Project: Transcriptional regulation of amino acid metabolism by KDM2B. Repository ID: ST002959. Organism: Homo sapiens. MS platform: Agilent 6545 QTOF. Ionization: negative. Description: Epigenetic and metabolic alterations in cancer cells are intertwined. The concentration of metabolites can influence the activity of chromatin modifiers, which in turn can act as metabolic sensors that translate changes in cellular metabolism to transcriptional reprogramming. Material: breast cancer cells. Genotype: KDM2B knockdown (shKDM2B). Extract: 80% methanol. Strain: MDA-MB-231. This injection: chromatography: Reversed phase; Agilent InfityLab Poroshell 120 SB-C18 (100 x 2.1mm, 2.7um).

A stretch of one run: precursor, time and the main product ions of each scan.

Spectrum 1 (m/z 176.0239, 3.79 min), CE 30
101.004:100 146.026:54 78.957:44 100.008:30 146.959:22 158.925:15 131.014:9 145.030:7 174.009:5 75.007:5

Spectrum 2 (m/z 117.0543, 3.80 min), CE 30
73.028:100 99.924:78 59.012:64 63.950:24

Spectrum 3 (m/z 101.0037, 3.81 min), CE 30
101.004:100 72.669:7 54.403:5 82.568:5 96.581:5 54.139:5

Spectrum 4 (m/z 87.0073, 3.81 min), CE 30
87.007:100 71.100:41 51.309:19 72.242:19

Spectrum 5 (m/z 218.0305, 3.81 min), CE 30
218.031:100 70.094:8 101.004:5 131.012:5 87.006:4 112.985:3 187.109:3 200.019:3 135.006:2 130.015:2

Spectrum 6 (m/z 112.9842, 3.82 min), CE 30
68.994:100 112.985:5

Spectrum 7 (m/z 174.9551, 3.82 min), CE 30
101.004:100 146.959:96 100.008:46 146.026:41 145.028:31 75.007:17 72.992:15 131.015:15 118.965:12 87.007:6

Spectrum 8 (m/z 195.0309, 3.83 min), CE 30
89.003:100 130.991:83 116.998:53 193.015:46 152.070:41 160.840:40 61.009:37 190.999:32 195.030:27 119.015:14

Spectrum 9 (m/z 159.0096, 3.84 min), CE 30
159.010:100 101.004:21 100.008:13 97.064:6 131.012:5 72.992:3 57.033:3 71.949:2 115.019:2 56.047:1

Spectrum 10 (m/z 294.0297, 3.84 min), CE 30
173.972:100 164.071:74 294.028:51 127.966:24 147.044:14 131.012:5

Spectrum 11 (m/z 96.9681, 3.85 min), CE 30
78.957:100 79.955:4

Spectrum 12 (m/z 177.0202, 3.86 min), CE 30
101.004:100 78.957:49 146.026:23 175.004:20 158.925:18 100.008:13 131.015:7 92.994:4 133.029:4 113.001:3

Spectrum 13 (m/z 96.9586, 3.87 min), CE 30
78.957:100 96.958:95 79.956:4

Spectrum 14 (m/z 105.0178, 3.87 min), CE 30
105.018:100 72.992:63 59.012:15 96.981:14 65.080:13

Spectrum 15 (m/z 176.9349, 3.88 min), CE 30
101.003:100 78.957:43 146.026:28 176.934:23 175.004:21 158.924:14 100.008:12 131.015:8 92.995:4 133.029:4

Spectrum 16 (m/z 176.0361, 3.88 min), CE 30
101.004:100 146.026:49 78.957:46 100.008:24 158.925:19 131.014:8 176.034:8 146.959:8 174.007:5 145.028:5

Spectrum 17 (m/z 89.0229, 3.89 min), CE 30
89.023:100 71.012:2 60.992:2 87.007:2 71.977:1

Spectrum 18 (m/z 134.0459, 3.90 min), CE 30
134.047:100 71.428:16 107.035:13 100.603:9

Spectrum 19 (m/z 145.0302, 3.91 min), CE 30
145.030:100 87.025:30 101.004:21 53.985:6

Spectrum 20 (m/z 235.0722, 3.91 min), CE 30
174.055:100 130.065:63 103.000:46 190.051:45 146.059:24 103.919:22 58.993:14 191.014:14 146.937:11 72.008:10

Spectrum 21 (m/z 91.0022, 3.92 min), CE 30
72.506:100 53.654:56 81.944:55 56.931:51 79.484:51 57.138:49

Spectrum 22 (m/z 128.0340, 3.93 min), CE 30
128.034:100 54.014:36 57.910:36

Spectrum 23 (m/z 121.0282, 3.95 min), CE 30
121.028:100 71.678:8 101.006:4 99.409:4

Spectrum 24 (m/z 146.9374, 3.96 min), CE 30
72.938:100 102.947:99 139.021:79 60.050:79

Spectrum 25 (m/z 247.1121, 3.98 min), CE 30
247.113:100 199.107:82 155.118:27 148.043:22 203.122:8 115.019:7 141.103:4 200.111:4 101.005:4 202.017:4

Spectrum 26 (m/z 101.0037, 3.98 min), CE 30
101.003:100 72.176:14 57.033:10 71.411:7 97.154:7

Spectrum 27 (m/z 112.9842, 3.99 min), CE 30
68.994:100 112.984:4

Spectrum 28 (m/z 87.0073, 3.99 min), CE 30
87.007:100 83.165:32 71.661:30 58.156:28 62.370:23

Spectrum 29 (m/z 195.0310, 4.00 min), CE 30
160.840:100 89.003:8 130.991:5 116.998:3

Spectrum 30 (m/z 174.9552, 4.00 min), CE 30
146.959:100 101.004:40 100.008:18 146.026:18 145.029:11 118.965:9 130.943:6 72.992:5 75.007:5

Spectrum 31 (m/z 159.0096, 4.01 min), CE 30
159.010:100 101.004:18 97.064:13 130.982:12 100.008:7 57.033:7 114.987:4 141.867:3 59.012:2 87.024:2

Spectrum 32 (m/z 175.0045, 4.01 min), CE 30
146.959:100 101.004:43 146.026:28 100.007:27 145.029:15 130.943:9 118.965:8 72.992:7 75.007:5 113.060:3

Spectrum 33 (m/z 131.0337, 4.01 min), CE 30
87.044:100 59.423:26 53.162:26 58.623:25

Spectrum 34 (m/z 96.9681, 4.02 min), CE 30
78.957:100 79.956:5

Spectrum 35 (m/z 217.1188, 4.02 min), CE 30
187.109:100 217.118:35 130.086:30 143.118:9 188.111:6 159.858:3

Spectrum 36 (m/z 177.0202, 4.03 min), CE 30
101.004:100 78.957:53 146.026:22 175.004:22 158.925:19 100.008:16 141.867:10 131.015:6 113.001:5 92.995:4

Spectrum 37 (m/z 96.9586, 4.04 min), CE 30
96.958:100 78.957:93 79.956:3

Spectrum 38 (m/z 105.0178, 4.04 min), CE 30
105.018:100 72.992:73 70.541:51 64.554:19 96.241:19 100.736:18 61.722:18 80.526:17 63.029:17 52.739:16

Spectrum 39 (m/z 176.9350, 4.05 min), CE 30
101.003:100 78.957:42 146.026:28 175.004:21 176.934:21 158.925:16 100.008:15 131.015:7 141.867:6 92.995:4

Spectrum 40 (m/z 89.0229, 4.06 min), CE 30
89.023:100 71.012:4 59.012:3 60.992:2 74.962:2 68.063:1

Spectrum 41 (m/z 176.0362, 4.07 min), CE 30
101.004:100 146.026:44 78.957:43 100.008:25 158.924:17 146.959:11 176.036:9 131.014:8 174.009:6 145.028:5

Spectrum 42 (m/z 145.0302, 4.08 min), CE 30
145.030:100 87.025:28 69.911:25 101.004:15 67.065:6 124.147:5

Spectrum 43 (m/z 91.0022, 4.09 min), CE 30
80.590:100 72.508:63

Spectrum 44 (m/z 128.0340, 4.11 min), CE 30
69.726:100 128.034:46 122.270:17 76.153:16 66.264:15 101.649:15

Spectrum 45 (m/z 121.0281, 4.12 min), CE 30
121.028:100 60.911:4 61.948:4 74.983:4

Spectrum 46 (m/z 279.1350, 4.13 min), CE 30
279.134:100 115.086:83 235.146:29 180.065:19 119.049:15 173.092:13 163.039:12 244.131:7 130.087:4 147.007:4

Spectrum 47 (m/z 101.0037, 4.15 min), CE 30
101.004:100 57.033:9 60.984:7

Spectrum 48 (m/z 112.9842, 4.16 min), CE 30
68.994:100 112.985:3

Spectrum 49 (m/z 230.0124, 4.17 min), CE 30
142.033:100 230.013:56 185.874:36 186.023:34 114.001:24 211.872:12 108.044:10 96.044:7 101.004:7 187.873:6

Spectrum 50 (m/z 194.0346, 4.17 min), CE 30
158.846:100 89.004:76 130.991:60 116.999:39 61.009:36 146.026:30 190.999:27 88.007:20 162.838:20 60.013:18

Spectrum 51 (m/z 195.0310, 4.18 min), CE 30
160.840:100 89.003:8 130.991:6 61.009:5 116.999:4 193.015:4

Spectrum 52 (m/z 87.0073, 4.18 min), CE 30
87.007:100 63.127:32 50.564:30

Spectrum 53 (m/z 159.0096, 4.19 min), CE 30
159.010:100 101.004:19 130.982:12 100.007:9 97.064:7 141.867:3 114.987:3 57.033:2

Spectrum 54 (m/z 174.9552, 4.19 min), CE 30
146.959:100 101.004:38 100.008:18 146.026:17 145.029:11 118.965:8 131.015:6 75.007:5 72.992:4

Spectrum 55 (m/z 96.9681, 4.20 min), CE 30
78.957:100 79.956:5

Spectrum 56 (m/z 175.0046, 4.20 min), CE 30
146.959:100 101.004:34 146.026:22 100.007:21 145.028:11 118.965:9 69.882:7 130.943:5 75.007:5 72.992:4

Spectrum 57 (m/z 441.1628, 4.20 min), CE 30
128.034:100 411.153:45 282.108:35 243.098:20 441.163:17 167.045:13 264.099:12 367.166:11 146.044:9 158.925:7

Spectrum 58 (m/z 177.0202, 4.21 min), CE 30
101.004:100 78.957:41 146.026:21 175.004:18 158.924:15 100.008:11 141.867:10 131.016:5 92.995:4 113.001:3

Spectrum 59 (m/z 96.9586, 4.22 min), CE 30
96.958:100 78.957:92 79.956:5

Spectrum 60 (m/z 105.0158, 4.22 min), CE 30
105.018:100 72.992:71 87.706:20 67.670:20 99.700:20 88.766:19 50.081:18 51.135:16

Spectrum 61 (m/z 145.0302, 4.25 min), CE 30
145.030:100 101.004:30 87.024:25 72.991:7

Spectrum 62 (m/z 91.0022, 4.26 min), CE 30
71.294:100 82.698:40 57.431:35 76.242:34

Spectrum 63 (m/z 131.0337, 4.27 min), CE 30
87.044:100 129.307:69 122.266:60 58.728:54

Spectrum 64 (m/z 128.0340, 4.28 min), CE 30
128.034:100 71.535:49 120.619:34 77.092:34 69.278:33 61.662:33 91.212:33 71.889:31 86.154:31 120.415:29

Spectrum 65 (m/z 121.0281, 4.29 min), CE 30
121.028:100 61.011:4 84.979:4 107.103:4

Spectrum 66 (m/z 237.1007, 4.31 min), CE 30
201.124:100 218.993:7 157.135:6 88.039:5 202.126:4 152.996:4 164.071:4 130.086:3

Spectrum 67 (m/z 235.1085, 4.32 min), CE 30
235.108:100 88.039:89 99.055:28 103.000:17 103.919:8 174.092:5 91.054:4 87.924:4 58.993:3 102.004:3

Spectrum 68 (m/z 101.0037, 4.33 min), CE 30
101.004:100 72.176:8 88.411:8 69.140:7 80.520:7

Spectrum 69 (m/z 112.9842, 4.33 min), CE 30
68.994:100 112.985:5

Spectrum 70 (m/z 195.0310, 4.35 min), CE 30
160.840:100 130.991:9 89.003:9 61.009:4 116.999:3

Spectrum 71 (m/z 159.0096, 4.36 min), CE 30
159.010:100 101.004:17 100.007:13 130.982:13 97.064:6 72.992:4 57.033:3 114.987:3 102.987:3

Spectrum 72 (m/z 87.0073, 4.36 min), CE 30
87.007:100 78.422:26 57.530:24 72.937:23 50.079:22 74.192:21

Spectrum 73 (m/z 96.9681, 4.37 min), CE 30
78.957:100 79.956:5

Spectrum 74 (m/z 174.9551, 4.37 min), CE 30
146.959:100 101.004:39 146.026:18 100.007:17 145.029:9 118.965:7 131.014:5 72.992:4 75.007:4

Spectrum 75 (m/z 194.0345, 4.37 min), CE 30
130.991:100 158.845:83 89.003:73 61.009:39 116.998:33 92.928:21 162.838:20 190.999:19 88.007:19 192.017:16

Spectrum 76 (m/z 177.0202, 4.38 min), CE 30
101.004:100 78.957:43 146.026:23 175.004:19 158.925:16 141.867:11 100.008:10 131.014:6 92.995:5 113.001:5

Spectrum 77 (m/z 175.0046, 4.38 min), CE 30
146.959:100 101.004:37 100.008:21 146.026:20 145.028:11 118.965:10 131.014:6 75.007:4 70.971:3

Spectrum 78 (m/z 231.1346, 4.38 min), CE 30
187.109:100 130.086:34 231.135:14 143.118:11 187.871:8 188.111:6 73.039:4

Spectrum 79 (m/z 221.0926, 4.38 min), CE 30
185.874:100 221.092:63 85.039:55 74.023:38 184.878:27 177.844:25 103.919:7 101.004:7 175.019:6 160.075:6

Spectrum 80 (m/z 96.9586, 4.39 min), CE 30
96.958:100 78.957:87 79.956:4

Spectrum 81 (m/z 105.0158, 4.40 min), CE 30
105.018:100 72.992:56 71.631:45 93.099:24 55.826:21

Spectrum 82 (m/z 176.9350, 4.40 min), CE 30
101.004:100 78.957:36 146.026:24 176.935:21 175.004:18 100.008:15 158.925:14 131.014:8 141.867:7 92.994:5

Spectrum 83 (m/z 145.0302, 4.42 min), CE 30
145.030:100 101.004:18 87.024:17 113.143:6 51.920:5 116.097:5

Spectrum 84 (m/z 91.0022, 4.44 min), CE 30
71.430:100 72.640:43 52.445:41 87.712:35 76.597:35

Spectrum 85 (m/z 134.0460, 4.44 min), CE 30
134.047:100 107.035:18 82.670:8 113.799:7

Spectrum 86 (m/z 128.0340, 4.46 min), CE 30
128.034:100 71.534:49 66.263:35 52.087:32

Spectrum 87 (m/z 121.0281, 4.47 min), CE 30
121.028:100 69.727:32 119.194:4 78.575:4

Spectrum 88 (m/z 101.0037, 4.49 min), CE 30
101.004:100 57.033:8 61.964:7

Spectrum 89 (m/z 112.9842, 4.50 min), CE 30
68.994:100 112.985:6

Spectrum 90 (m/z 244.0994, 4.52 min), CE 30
244.098:100 172.077:48 130.086:20 226.089:10 171.080:7 200.109:6 227.102:5 183.112:4 71.012:4 210.075:3

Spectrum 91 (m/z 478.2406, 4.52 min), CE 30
259.130:100 241.120:79 130.086:45 128.034:13 260.134:10 197.129:8 124.848:5 332.904:5 304.949:5

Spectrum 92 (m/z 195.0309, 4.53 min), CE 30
160.840:100 130.991:7 89.004:6 193.016:3 61.009:3

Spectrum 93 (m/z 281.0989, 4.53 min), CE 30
61.987:100 244.098:12 263.104:6 237.121:5 218.104:5 88.039:3

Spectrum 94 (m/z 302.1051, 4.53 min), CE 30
226.089:100 75.007:27 225.093:17 199.987:13 218.105:9 88.039:8 227.092:7 82.953:5

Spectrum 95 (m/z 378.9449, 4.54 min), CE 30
306.990:100 271.014:88 120.901:11 307.992:10 160.841:10 269.019:5 272.019:5 204.924:4 304.995:4 212.905:3

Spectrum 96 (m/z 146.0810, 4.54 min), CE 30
101.004:100 63.339:71 99.256:70 78.708:68

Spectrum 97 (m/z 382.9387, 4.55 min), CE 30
271.013:100 308.989:69 306.989:39 272.018:27 307.997:16 78.958:13 309.991:12 122.898:10 164.835:9 273.022:9

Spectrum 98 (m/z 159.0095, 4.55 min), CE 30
159.010:100 101.004:22 130.982:11 100.008:9 97.064:8 114.987:3 116.926:3 59.073:2

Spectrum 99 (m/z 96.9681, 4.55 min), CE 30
78.957:100 79.956:5

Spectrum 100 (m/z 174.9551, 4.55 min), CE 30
146.959:100 101.004:46 146.026:22 100.008:20 145.028:10 118.965:6 131.015:5 75.007:5
